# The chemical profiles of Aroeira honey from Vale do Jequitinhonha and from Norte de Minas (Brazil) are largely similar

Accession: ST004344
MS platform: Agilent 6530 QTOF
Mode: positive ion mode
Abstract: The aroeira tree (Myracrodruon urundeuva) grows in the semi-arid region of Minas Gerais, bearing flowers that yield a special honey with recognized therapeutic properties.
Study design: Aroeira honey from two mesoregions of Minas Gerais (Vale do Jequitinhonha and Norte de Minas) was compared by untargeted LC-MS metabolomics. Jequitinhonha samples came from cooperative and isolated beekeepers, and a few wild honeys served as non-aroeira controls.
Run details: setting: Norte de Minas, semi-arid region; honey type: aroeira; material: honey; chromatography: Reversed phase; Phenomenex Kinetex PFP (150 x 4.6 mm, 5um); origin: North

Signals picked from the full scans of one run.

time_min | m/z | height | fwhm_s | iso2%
1.19 | 118.087 | 2.3e3 | 43 | -
1.19 | 309.123 | 1.5e3 | 36 | -
1.20 | 150.114 | 1.2e3 | 3 | -
1.20 | 297.238 | 1.2e3 | 8 | -
1.21 | 109.101 | 1.6e3 | 17 | -
1.21 | 331.321 | 1.5e3 | 16 | -
1.21 | 124.040 | 1.1e3 | 5 | -
1.22 | 114.066 | 1.9e3 | 18 | -
1.22 | 109.028 | 1.1e3 | 14 | -
1.23 | 250.086 | 1.7e3 | 25 | -
1.24 | 382.148 | 2.0e3 | 54 | -
1.25 | 419.316 | 1.6e3 | 34 | -
1.25 | 338.342 | 1.5e3 | 24 | -
1.25 | 179.071 | 1.3e3 | 18 | -
1.25 | 127.039 | 1.1e3 | 17 | -
1.26 | 223.063 | 1.1e3 | 6 | -
1.27 | 279.159 | 2.5e3 | 8 | -
1.27 | 109.102 | 1.5e3 | 9 | -
1.28 | 392.287 | 2.0e3 | 18 | -
1.29 | 111.044 | 1.5e3 | 16 | -
1.32 | 279.159 | 2.0e3 | 47 | -
1.32 | 152.981 | 1.1e3 | 7 | -
1.35 | 154.975 | 1.2e3 | 18 | -
1.35 | 132.102 | 1.2e3 | 14 | -
1.39 | 167.034 | 2.3e3 | 23 | -
1.40 | 207.033 | 1.5e3 | 6 | -
1.40 | 371.317 | 1.4e3 | 22 | -
1.43 | 166.958 | 2.0e3 | 14 | -
1.43 | 110.071 | 1.9e3 | 18 | -
1.44 | 141.003 | 2.3e3 | 23 | -
1.44 | 218.933 | 1.1e3 | 10 | -
1.46 | 132.003 | 1.2e3 | 19 | -
1.47 | 158.004 | 1.4e3 | 3 | -
1.48 | 122.097 | 3.5e3 | 3 | -
1.48 | 109.943 | 2.5e3 | 3 | -
1.48 | 104.009 | 2.4e3 | 15 | -
1.48 | 329.173 | 1.4e3 | 7 | -
1.48 | 315.156 | 1.2e3 | 6 | -
1.48 | 121.028 | 3.7e3 | 5 | -
1.48 | 297.242 | 1.4e3 | 6 | -
1.48 | 331.318 | 1.2e3 | 16 | -
1.48 | 124.041 | 1.2e3 | 4 | -
1.49 | 105.034 | 1.4e3 | 20 | -
1.51 | 161.060 | 2.8e3 | 37 | -
1.52 | 110.009 | 1.3e3 | 4 | -
1.52 | 198.931 | 1.3e3 | 21 | -
1.52 | 112.957 | 1.2e3 | 5 | -
1.54 | 188.880 | 1.2e3 | 34 | -
1.54 | 133.065 | 1.1e3 | 11 | -
1.54 | 311.139 | 1.2e3 | 24 | -
1.55 | 121.095 | 1.1e3 | 17 | -
1.57 | 122.968 | 2.2e3 | 47 | -
1.57 | 154.977 | 1.6e3 | 10 | -
1.57 | 141.959 | 1.1e3 | 11 | -
1.59 | 122.096 | 2.6e3 | 3 | -
1.59 | 273.185 | 1.8e3 | 9 | -
1.59 | 297.239 | 1.5e3 | 10 | -
1.59 | 109.944 | 1.5e3 | 4 | -
1.63 | 110.007 | 1.3e3 | 4 | -
1.64 | 142.908 | 1.1e3 | 10 | -
1.64 | 392.289 | 1.3e3 | 25 | -
1.65 | 122.948 | 1.1e3 | 19 | -
1.66 | 129.055 | 1.4e3 | 3 | -
1.68 | 124.965 | 1.2e3 | 4 | -
1.68 | 154.973 | 1.2e3 | 4 | -
1.69 | 198.933 | 1.3e3 | 6 | -
1.69 | 168.950 | 1.2e3 | 26 | -
1.70 | 124.935 | 1.2e3 | 8 | -
1.71 | 110.071 | 1.9e3 | 23 | -
1.72 | 112.957 | 1.6e3 | 8 | -
1.73 | 150.113 | 1.7e3 | 17 | -
1.73 | 279.163 | 1.5e3 | 5 | -
1.74 | 109.944 | 1.8e3 | 4 | -
1.74 | 113.061 | 1.3e3 | 3 | -
1.74 | 125.928 | 1.2e3 | 2 | -
1.74 | 207.034 | 1.1e3 | 9 | -
1.75 | 122.097 | 3.6e3 | 3 | -
1.75 | 107.070 | 1.4e3 | 3 | -
1.75 | 109.101 | 1.1e3 | 15 | -
1.76 | 393.297 | 1.8e3 | 32 | -
1.76 | 273.187 | 1.2e3 | 7 | -
1.77 | 141.959 | 1.2e3 | 16 | -
1.80 | 220.926 | 1.2e3 | 19 | -
1.83 | 105.033 | 1.4e3 | 5 | -
1.84 | 100.933 | 1.5e3 | 9 | -
1.85 | 203.053 | 2.4e3 | 16 | -
1.86 | 141.002 | 2.1e3 | 24 | -
1.86 | 106.972 | 1.6e3 | 39 | -
1.86 | 273.183 | 1.5e3 | 11 | -
1.87 | 140.956 | 3.5e3 | 50 | -
1.87 | 241.944 | 2.0e3 | 45 | -
1.87 | 124.962 | 1.1e3 | 6 | -
1.88 | 122.097 | 2.3e3 | 3 | -
1.88 | 125.929 | 1.1e3 | 4 | -
1.89 | 138.964 | 3.8e3 | 51 | -
1.91 | 220.924 | 1.2e3 | 13 | -
1.91 | 137.964 | 1.1e3 | 11 | -
1.91 | 122.950 | 1.6e3 | 5 | -
1.92 | 152.980 | 2.0e3 | 11 | -
1.92 | 168.950 | 1.3e3 | 21 | -
1.94 | 240.942 | 2.6e3 | 63 | -
1.94 | 113.964 | 1.4e3 | 11 | -
1.95 | 198.930 | 1.4e3 | 12 | -
1.96 | 142.949 | 1.2e3 | 8 | -
1.96 | 116.996 | 1.1e3 | 10 | -
1.97 | 232.133 | 4.1e3 | 59 | -
1.97 | 150.110 | 1.4e3 | 4 | -
1.97 | 114.066 | 1.3e3 | 17 | -
1.97 | 429.241 | 1.3e3 | 42 | -
1.97 | 124.965 | 1.2e3 | 21 | -
1.99 | 122.096 | 2.1e3 | 4 | -
1.99 | 132.102 | 1.3e3 | 17 | -
2.01 | 141.001 | 1.8e3 | 6 | -
2.01 | 234.909 | 1.6e3 | 5 | -
2.02 | 207.030 | 1.2e3 | 7 | -
2.02 | 175.918 | 1.3e3 | 4 | -
2.02 | 309.125 | 1.3e3 | 18 | -
2.06 | 311.138 | 1.1e3 | 14 | -
2.07 | 132.005 | 1.1e3 | 10 | -
2.08 | 161.980 | 2.8e3 | 8 | -
2.08 | 241.944 | 2.2e3 | 22 | -
2.08 | 121.954 | 1.8e3 | 7 | -
2.08 | 924.016 | 1.1e3 | 17 | -
2.08 | 122.950 | 2.4e3 | 10 | -
2.09 | 173.935 | 3.2e3 | 4 | -
2.09 | 146.961 | 2.8e3 | 5 | -
2.09 | 236.932 | 1.9e3 | 3 | -
2.09 | 156.960 | 1.9e3 | 4 | -
2.09 | 286.913 | 1.7e3 | 3 | -
2.09 | 329.172 | 1.5e3 | 21 | -
2.09 | 178.884 | 1.4e3 | 5 | -
2.09 | 150.948 | 1.4e3 | 9 | -
2.09 | 215.959 | 1.2e3 | 3 | -
2.09 | 103.975 | 1.2e3 | 4 | -
2.10 | 190.909 | 4.7e3 | 4 | -
2.10 | 234.935 | 4.2e3 | 5 | -
2.10 | 328.899 | 3.8e3 | 2 | -
2.10 | 312.921 | 3.5e3 | 2 | -
2.10 | 110.961 | 3.3e3 | 3 | -
2.10 | 223.991 | 3.1e3 | 3 | -
2.10 | 124.940 | 3.0e3 | 3 | -
2.10 | 393.297 | 2.9e3 | 5 | -
2.10 | 302.893 | 2.3e3 | 2 | -
2.10 | 129.021 | 2.3e3 | 3 | -
2.10 | 244.942 | 2.2e3 | 9 | -
2.10 | 347.133 | 2.1e3 | 3 | -
2.10 | 174.967 | 2.1e3 | 4 | -
2.10 | 344.875 | 1.9e3 | 2 | -
2.10 | 250.912 | 1.9e3 | 5 | -
2.10 | 441.298 | 1.7e3 | 4 | -
2.10 | 442.878 | 1.7e3 | 2 | -
2.10 | 128.024 | 1.7e3 | 5 | -
2.10 | 458.854 | 1.7e3 | 2 | -
2.10 | 110.975 | 1.5e3 | 7 | -
2.10 | 176.962 | 1.5e3 | 4 | -
2.10 | 190.942 | 1.4e3 | 4 | -
2.10 | 132.903 | 1.3e3 | 4 | -
2.10 | 304.891 | 1.3e3 | 3 | -
2.10 | 317.111 | 1.2e3 | 4 | -
2.10 | 213.960 | 1.2e3 | 3 | -
2.10 | 356.924 | 1.1e3 | 2 | -
2.10 | 114.971 | 1.1e3 | 6 | -
2.10 | 204.980 | 1.1e3 | 6 | -
2.11 | 146.959 | 3.5e3 | 8 | -
2.11 | 143.055 | 3.3e3 | 5 | -
2.11 | 206.887 | 2.5e3 | 4 | -
2.11 | 139.973 | 2.5e3 | 2 | -
2.11 | 213.916 | 2.4e3 | 3 | -
2.11 | 220.880 | 1.9e3 | 4 | -
2.11 | 180.901 | 1.8e3 | 4 | -
2.11 | 192.936 | 1.6e3 | 5 | -
2.11 | 230.892 | 1.6e3 | 4 | -
2.11 | 432.852 | 1.5e3 | 2 | -
2.11 | 202.933 | 1.5e3 | 2 | -
2.11 | 235.934 | 1.4e3 | 3 | -
2.11 | 168.894 | 1.2e3 | 4 | -
2.11 | 288.862 | 1.2e3 | 3 | -
2.11 | 261.045 | 1.1e3 | 6 | -
2.11 | 145.014 | 1.1e3 | 6 | -
2.11 | 203.887 | 1.1e3 | 4 | -
2.11 | 164.901 | 1.1e3 | 6 | -
2.11 | 312.862 | 1.1e3 | 3 | -
2.12 | 181.902 | 1.9e3 | 4 | -
2.12 | 363.112 | 1.8e3 | 4 | -
2.12 | 189.912 | 1.6e3 | 4 | -
2.12 | 179.901 | 1.4e3 | 5 | -
2.12 | 130.935 | 1.3e3 | 4 | -
2.12 | 116.994 | 1.2e3 | 9 | -
2.12 | 194.862 | 1.1e3 | 7 | -
2.13 | 143.970 | 2.7e3 | 8 | -
2.13 | 413.213 | 2.3e3 | 4 | -
2.13 | 429.240 | 2.0e3 | 5 | -
2.13 | 166.959 | 4.7e3 | 8 | 35
2.13 | 100.956 | 2.3e3 | 7 | -
2.13 | 172.872 | 1.6e3 | 6 | -
2.14 | 104.941 | 2.4e3 | 6 | -
2.14 | 116.931 | 1.8e3 | 7 | -
2.14 | 179.069 | 1.6e3 | 15 | -
2.14 | 194.927 | 1.3e3 | 7 | -
2.14 | 134.942 | 1.1e3 | 4 | -
2.15 | 234.148 | 2.4e3 | 7 | -
2.15 | 141.004 | 1.6e3 | 11 | -
2.16 | 138.964 | 3.6e3 | 3 | -
2.17 | 140.956 | 2.8e3 | 4 | -
2.17 | 122.097 | 2.3e3 | 3 | -
2.17 | 109.944 | 1.6e3 | 3 | -
2.17 | 106.973 | 1.2e3 | 6 | -
2.18 | 131.930 | 3.4e3 | 5 | -
2.18 | 152.903 | 1.9e3 | 4 | -
2.18 | 100.933 | 1.7e3 | 6 | -
2.18 | 134.894 | 1.6e3 | 4 | -
2.18 | 218.931 | 1.7e3 | 7 | -
2.18 | 193.931 | 1.7e3 | 4 | -
2.18 | 118.086 | 1.7e3 | 3 | -
2.19 | 113.965 | 1.4e3 | 4 | -
2.20 | 233.148 | 3.8e3 | 2 | -
2.20 | 216.123 | 3.3e3 | 2 | -
2.20 | 274.142 | 3.2e3 | 3 | -
2.20 | 297.240 | 1.5e3 | 10 | -
2.20 | 238.120 | 1.2e3 | 3 | -
2.20 | 256.131 | 1.1e3 | 3 | -
2.21 | 430.243 | 3.3e3 | 10 | -
2.21 | 274.139 | 3.0e3 | 4 | -
2.21 | 293.183 | 2.6e3 | 3 | -
2.21 | 451.173 | 1.6e3 | 2 | -
2.21 | 961.966 | 1.2e3 | 4 | -
2.21 | 565.348 | 1.1e3 | 8 | -
2.22 | 196.876 | 1.9e3 | 7 | -
2.24 | 223.025 | 4.2e3 | 4 | -
2.24 | 266.842 | 4.2e3 | 4 | -
2.24 | 410.849 | 4.1e3 | 3 | -
2.24 | 478.837 | 2.7e3 | 2 | -
2.24 | 320.870 | 2.7e3 | 4 | -
2.24 | 496.807 | 1.9e3 | 3 | -
2.24 | 416.795 | 1.9e3 | 3 | -
2.24 | 562.797 | 1.8e3 | 2 | -
2.24 | 394.875 | 1.8e3 | 2 | -
2.24 | 484.780 | 1.7e3 | 2 | -
2.24 | 882.664 | 1.7e3 | 2 | -
2.24 | 248.871 | 1.5e3 | 3 | -
2.24 | 782.730 | 1.5e3 | 2 | -
2.24 | 720.690 | 1.2e3 | 2 | -
2.24 | 412.845 | 1.2e3 | 3 | -
2.24 | 872.636 | 1.2e3 | 2 | -
2.24 | 890.612 | 1.2e3 | 3 | -
2.24 | 584.714 | 1.1e3 | 3 | -
2.24 | 494.810 | 4.3e3 | 3 | -
2.24 | 512.781 | 3.2e3 | 3 | -
2.24 | 342.861 | 3.0e3 | 3 | -
2.24 | 662.732 | 2.9e3 | 3 | -
2.24 | 578.770 | 2.8e3 | 2 | -
2.24 | 914.618 | 2.7e3 | 2 | -
2.24 | 830.655 | 2.6e3 | 3 | -
2.24 | 428.821 | 2.5e3 | 3 | -
2.24 | 898.639 | 2.4e3 | 2 | -
2.24 | 814.679 | 2.4e3 | 2 | -
2.24 | 746.693 | 2.4e3 | 3 | -
2.24 | 730.718 | 2.3e3 | 2 | -
2.24 | 972.576 | 2.0e3 | 3 | -
2.24 | 680.705 | 1.9e3 | 3 | -
2.24 | 500.755 | 1.8e3 | 3 | -
2.24 | 832.654 | 1.8e3 | 3 | -
2.24 | 502.751 | 1.7e3 | 3 | -
2.24 | 748.691 | 1.7e3 | 2 | -
2.24 | 900.642 | 1.6e3 | 2 | -
2.24 | 192.910 | 1.5e3 | 3 | -
2.24 | 434.767 | 1.5e3 | 3 | -
2.24 | 1066.564 | 1.5e3 | 3 | -
2.24 | 904.586 | 1.5e3 | 3 | -
2.24 | 664.734 | 1.4e3 | 3 | -
2.24 | 752.637 | 1.4e3 | 3 | -
2.24 | 984.601 | 1.3e3 | 3 | -
2.24 | 804.649 | 1.3e3 | 2 | -
2.24 | 736.664 | 1.2e3 | 3 | -
2.24 | 580.771 | 1.2e3 | 3 | -
2.24 | 418.791 | 1.2e3 | 3 | -
2.24 | 116.892 | 1.1e3 | 4 | -
2.24 | 820.625 | 1.1e3 | 2 | -
2.25 | 528.756 | 3.6e3 | 3 | -
2.25 | 444.795 | 3.0e3 | 3 | -
2.25 | 678.705 | 3.0e3 | 3 | -
2.25 | 762.667 | 2.7e3 | 2 | -
2.25 | 846.629 | 2.5e3 | 3 | -
2.25 | 544.729 | 2.5e3 | 3 | -
2.25 | 432.769 | 2.4e3 | 4 | -
2.25 | 360.832 | 2.4e3 | 3 | -
2.25 | 374.809 | 2.2e3 | 2 | -
2.25 | 930.588 | 2.2e3 | 3 | -
2.25 | 1082.536 | 2.1e3 | 2 | -
2.25 | 694.682 | 2.1e3 | 2 | -
2.25 | 778.641 | 2.0e3 | 2 | -
2.25 | 848.631 | 1.9e3 | 3 | -
2.25 | 864.602 | 1.9e3 | 2 | -
2.25 | 998.574 | 1.8e3 | 2 | -
2.25 | 764.666 | 1.6e3 | 3 | -
2.25 | 596.743 | 1.6e3 | 3 | -
2.25 | 906.588 | 1.6e3 | 2 | -
2.25 | 1074.515 | 1.5e3 | 3 | -
2.25 | 1084.533 | 1.4e3 | 3 | -
2.25 | 836.600 | 1.3e3 | 3 | -
2.25 | 612.717 | 1.3e3 | 2 | -
2.25 | 838.597 | 1.3e3 | 2 | -
2.25 | 668.674 | 1.3e3 | 3 | -
2.25 | 670.673 | 1.3e3 | 3 | -
2.25 | 600.693 | 1.3e3 | 2 | -
2.25 | 1098.515 | 1.2e3 | 2 | -
2.25 | 822.629 | 1.2e3 | 3 | -
2.25 | 1056.542 | 1.2e3 | 3 | -
2.25 | 488.790 | 1.1e3 | 3 | -
2.26 | 282.817 | 4.8e3 | 3 | -
2.26 | 385.077 | 2.3e3 | 4 | -
2.26 | 518.726 | 1.7e3 | 3 | -
2.26 | 532.704 | 1.7e3 | 3 | -
2.26 | 448.743 | 1.6e3 | 3 | -
2.26 | 610.722 | 1.5e3 | 3 | -
2.26 | 450.742 | 1.4e3 | 2 | -
2.26 | 534.703 | 1.3e3 | 3 | -
2.27 | 347.121 | 1.9e3 | 5 | -
2.28 | 231.989 | 4.1e3 | 3 | -
2.28 | 251.031 | 2.6e3 | 2 | -
2.28 | 214.850 | 1.7e3 | 5 | -
2.29 | 321.202 | 3.1e3 | 5 | -
2.29 | 409.272 | 2.8e3 | 9 | -
2.29 | 471.219 | 2.4e3 | 7 | -
2.29 | 359.156 | 1.7e3 | 3 | -
2.29 | 162.076 | 2.9e3 | 3 | -
2.29 | 378.069 | 2.5e3 | 4 | -
2.29 | 148.096 | 2.3e3 | 5 | -
2.29 | 216.015 | 1.3e3 | 4 | -
2.29 | 142.121 | 1.3e3 | 5 | -
2.30 | 262.070 | 2.8e3 | 4 | -
2.30 | 457.272 | 1.7e3 | 9 | -
2.30 | 110.009 | 1.2e3 | 6 | -
2.30 | 166.960 | 1.1e3 | 5 | -
2.31 | 242.945 | 3.7e3 | 10 | -
2.31 | 288.109 | 1.7e3 | 7 | -
2.31 | 120.954 | 1.7e3 | 3 | -
2.31 | 152.905 | 1.2e3 | 4 | -
2.32 | 136.931 | 4.7e3 | 3 | -
2.32 | 130.091 | 3.8e3 | 5 | -
2.32 | 118.920 | 3.3e3 | 4 | -
2.32 | 413.266 | 2.6e3 | 6 | -
2.32 | 240.942 | 2.1e3 | 8 | -
2.32 | 518.137 | 1.3e3 | 5 | -
2.32 | 138.966 | 1.2e3 | 6 | -
2.33 | 189.160 | 4.4e3 | 4 | -
2.33 | 116.977 | 3.3e3 | 5 | -
2.33 | 347.087 | 3.0e3 | 4 | -
2.33 | 542.149 | 2.5e3 | 5 | -
2.33 | 224.112 | 2.2e3 | 5 | -
2.33 | 404.095 | 2.0e3 | 5 | -
2.33 | 131.930 | 1.6e3 | 2 | -
2.33 | 128.951 | 1.1e3 | 4 | -
2.33 | 158.091 | 1.1e3 | 4 | -
2.34 | 244.941 | 1.6e3 | 5 | -
2.34 | 331.113 | 1.3e3 | 6 | -
2.34 | 334.092 | 1.2e3 | 4 | -
2.35 | 452.117 | 4.0e3 | 3 | -
2.35 | 316.996 | 3.7e3 | 3 | -
2.35 | 188.092 | 3.5e3 | 5 | -
2.35 | 118.086 | 2.4e3 | 4 | -
2.35 | 301.017 | 2.3e3 | 3 | -
2.35 | 106.065 | 2.1e3 | 6 | -
2.35 | 526.172 | 1.8e3 | 4 | -
2.35 | 348.127 | 1.8e3 | 3 | -
2.35 | 424.122 | 1.7e3 | 4 | -
2.35 | 497.059 | 3.8e3 | 4 | -
2.35 | 251.036 | 2.8e3 | 2 | -
2.35 | 303.009 | 1.9e3 | 3 | -
2.35 | 302.058 | 1.8e3 | 3 | -
2.35 | 152.071 | 1.7e3 | 5 | -
2.35 | 113.963 | 1.3e3 | 5 | -
2.35 | 176.091 | 1.2e3 | 4 | -
2.35 | 207.033 | 1.1e3 | 6 | -
2.36 | 169.008 | 4.7e3 | 3 | -
2.36 | 451.031 | 4.5e3 | 4 | 54
2.36 | 254.115 | 3.2e3 | 5 | -
2.36 | 351.213 | 3.0e3 | 4 | -
2.36 | 265.140 | 2.9e3 | 4 | -
2.36 | 386.166 | 2.8e3 | 4 | -
2.36 | 332.966 | 2.8e3 | 3 | -
2.36 | 202.105 | 2.8e3 | 4 | -
2.36 | 272.123 | 2.7e3 | 7 | -
2.36 | 278.032 | 2.5e3 | 4 | -
2.36 | 213.087 | 2.3e3 | 4 | -
2.36 | 302.130 | 2.3e3 | 4 | -
2.36 | 335.095 | 2.2e3 | 4 | -
2.36 | 483.076 | 2.1e3 | 2 | -
2.36 | 247.130 | 2.1e3 | 4 | -
2.36 | 208.031 | 2.1e3 | 4 | -
2.36 | 218.101 | 2.0e3 | 5 | -
2.36 | 193.055 | 2.0e3 | 2 | -
2.36 | 481.082 | 1.9e3 | 3 | -
2.36 | 272.966 | 1.9e3 | 4 | -
2.36 | 351.072 | 1.7e3 | 3 | -
2.36 | 225.034 | 1.7e3 | 4 | -
2.36 | 436.141 | 1.6e3 | 5 | -
2.36 | 429.109 | 1.6e3 | 3 | -
2.36 | 513.031 | 1.5e3 | 3 | -
2.36 | 488.196 | 1.4e3 | 4 | -
